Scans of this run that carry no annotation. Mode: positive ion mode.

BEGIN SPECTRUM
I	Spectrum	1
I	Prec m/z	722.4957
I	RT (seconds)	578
M/Z,int
87.0476,35
89.0645,48
99.0850,73
115.0792,45
117.0948,100
133.0904,52
144.0807,34
157.1247,48
175.1362,64
177.1169,45
233.1756,34
377.2149,29
389.2474,30
396.2415,35
405.2395,33
447.2912,32
505.3257,31
609.3903,30
667.4534,45
667.7877,37
668.1044,58
668.4460,60
668.7672,34
673.7786,29
719.4642,61
719.7077,29
719.7940,33
719.9648,34
END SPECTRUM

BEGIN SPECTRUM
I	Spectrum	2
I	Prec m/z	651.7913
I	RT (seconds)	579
M/Z,int
117.0947,87
157.1259,35
175.1360,56
186.1269,40
233.1776,34
305.1607,40
331.2129,39
363.1988,42
367.2201,40
389.2528,93
396.2441,38
421.2416,34
425.2633,50
447.2922,90
454.2851,46
483.3066,42
505.3337,65
512.3284,37
629.4219,43
648.4354,62
648.6887,100
648.7571,87
648.9401,70
649.0900,84
649.4270,95
649.7566,34
649.9215,52
650.1690,70
END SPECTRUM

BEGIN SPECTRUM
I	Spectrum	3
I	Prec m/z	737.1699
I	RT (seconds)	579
M/Z,int
87.0479,39
89.0646,47
99.0847,35
108.0903,29
115.0799,46
117.0949,100
133.0895,49
157.1262,44
175.1355,71
177.1176,41
389.2516,29
505.3321,36
549.3428,25
554.3679,27
563.3676,26
600.3774,24
607.3958,24
679.4549,25
682.7778,71
683.1124,47
683.4487,55
695.9713,26
697.4412,24
707.8109,31
722.1481,53
722.4762,38
734.4671,25
735.4878,30
END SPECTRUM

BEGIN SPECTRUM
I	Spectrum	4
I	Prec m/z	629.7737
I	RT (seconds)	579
M/Z,int
87.0494,28
99.0838,20
108.0902,20
115.0794,20
117.0940,47
133.0898,15
137.1099,16
157.1260,28
175.1359,51
177.1161,14
233.1777,15
331.2097,16
377.2163,18
389.2534,28
391.2294,15
435.2554,16
447.2950,38
487.3249,14
493.2957,20
505.3338,23
551.3414,17
563.3802,17
621.4186,18
626.4229,26
626.6740,26
626.9228,30
627.9093,100
628.1579,97
END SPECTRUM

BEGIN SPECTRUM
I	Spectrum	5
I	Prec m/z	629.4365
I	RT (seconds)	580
M/Z,int
87.0488,56
89.0639,21
99.0840,35
108.0900,46
115.0796,37
117.0949,70
133.0900,26
157.1259,33
175.1368,61
233.1774,24
313.2024,25
331.2103,30
377.2153,27
389.2531,62
435.2573,38
447.2936,37
449.2748,23
493.2983,38
505.3354,44
551.3378,38
563.3769,38
609.3782,30
621.4180,49
626.4231,36
626.6779,43
626.9272,39
627.1750,27
627.9080,100
END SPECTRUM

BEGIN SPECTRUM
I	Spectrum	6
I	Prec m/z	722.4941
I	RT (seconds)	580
M/Z,int
87.0487,43
89.0632,28
99.0844,59
108.0911,29
115.0786,48
117.0941,100
133.0907,56
157.1246,45
175.1373,70
177.1159,25
233.1759,31
389.2513,33
435.2563,27
437.2383,28
447.2885,36
505.3293,25
563.3763,27
607.4031,24
621.4197,32
651.4257,29
655.3879,29
668.1041,47
668.4396,59
668.7740,36
707.4606,25
707.8091,41
713.4261,26
719.4778,25
END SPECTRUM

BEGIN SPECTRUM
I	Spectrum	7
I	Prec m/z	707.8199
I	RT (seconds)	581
M/Z,int
99.0846,56
108.0900,34
115.0790,61
117.0948,98
133.0901,77
157.1264,63
175.1356,100
177.1158,50
233.1775,39
389.2479,29
395.2481,27
417.2614,26
419.2651,25
432.2677,26
447.2945,41
449.2775,32
463.2866,25
505.3211,30
637.4092,29
651.4324,26
653.4244,66
653.7615,49
659.1069,28
705.1188,39
705.4594,35
END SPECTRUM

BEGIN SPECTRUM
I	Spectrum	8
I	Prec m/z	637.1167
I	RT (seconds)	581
M/Z,int
117.0949,100
133.0894,44
157.1275,32
175.1358,60
313.1993,57
319.1757,42
331.2141,35
351.2277,37
371.2429,40
374.2321,44
377.2159,50
380.2490,66
389.2526,81
409.2694,43
432.2709,57
438.2898,51
447.2942,98
461.2928,67
461.7933,42
490.3116,57
505.3352,76
519.3329,34
563.3771,61
621.4164,39
634.0792,69
634.4138,76
634.7524,55
635.0862,33
END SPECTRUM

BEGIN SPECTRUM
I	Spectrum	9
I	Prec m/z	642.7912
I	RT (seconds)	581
M/Z,int
87.0492,10
99.0841,10
115.0800,9
117.0948,24
157.1265,13
175.1364,18
186.1279,11
233.1765,9
313.1992,15
374.2318,10
389.2538,16
403.2524,9
409.2673,10
438.2915,9
447.2943,25
505.3358,18
551.3375,8
563.3780,17
609.3892,10
621.4173,17
638.7546,8
639.0901,43
639.4213,100
639.6679,11
639.7583,63
640.0936,28
640.4438,14
640.9499,13
END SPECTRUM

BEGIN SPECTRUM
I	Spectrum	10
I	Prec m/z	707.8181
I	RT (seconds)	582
M/Z,int
87.0506,41
99.0842,78
108.0894,51
115.0789,47
117.0949,100
133.0897,63
157.1253,60
175.1378,62
177.1156,36
233.1757,36
389.2408,31
393.2111,33
405.2434,31
419.2580,34
437.2402,36
453.2886,33
461.2896,38
490.3117,34
505.3322,34
625.3757,32
629.7636,30
651.4252,31
653.4221,55
653.7608,41
654.0958,32
667.4229,30
683.4156,34
704.7932,36
END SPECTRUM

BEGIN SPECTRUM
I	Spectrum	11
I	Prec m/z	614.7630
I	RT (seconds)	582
M/Z,int
87.0483,53
99.0846,37
108.0900,73
115.0792,39
117.0953,100
133.0894,21
137.1109,39
157.1268,47
166.1320,30
175.1373,67
186.1258,22
233.1765,29
313.2000,24
331.2094,24
333.1882,24
371.2448,19
389.2521,59
391.2331,43
405.2472,30
447.2951,65
449.2708,40
475.3099,22
505.3347,62
507.3109,39
549.3560,20
563.3772,43
565.3532,30
END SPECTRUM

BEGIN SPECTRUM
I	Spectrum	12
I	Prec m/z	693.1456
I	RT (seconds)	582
M/Z,int
87.0475,38
89.0640,47
99.0843,46
115.0798,59
117.0946,100
133.0894,70
157.1252,70
175.1366,99
177.1154,42
233.1788,37
389.2481,42
391.2332,41
417.2665,29
419.2618,33
446.2848,30
447.2931,56
477.3057,28
493.2986,33
505.3317,30
537.3280,32
638.7560,47
639.4046,32
651.4344,29
653.4034,29
681.4397,31
690.4419,49
690.9766,35
691.4693,38
END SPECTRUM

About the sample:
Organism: Mus musculus
Mass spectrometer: impact
Preparation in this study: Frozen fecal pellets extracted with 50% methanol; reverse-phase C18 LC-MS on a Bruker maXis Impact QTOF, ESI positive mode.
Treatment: uninfected control
Latitude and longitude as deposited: 32.84 N, 117.26 W
Health: healthy
Method: LC-MS C18 positive ESI, maXis Impact
Material: feces
Infection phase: post
Time: day 17 post-infection
Extract: 50% methanol
Repository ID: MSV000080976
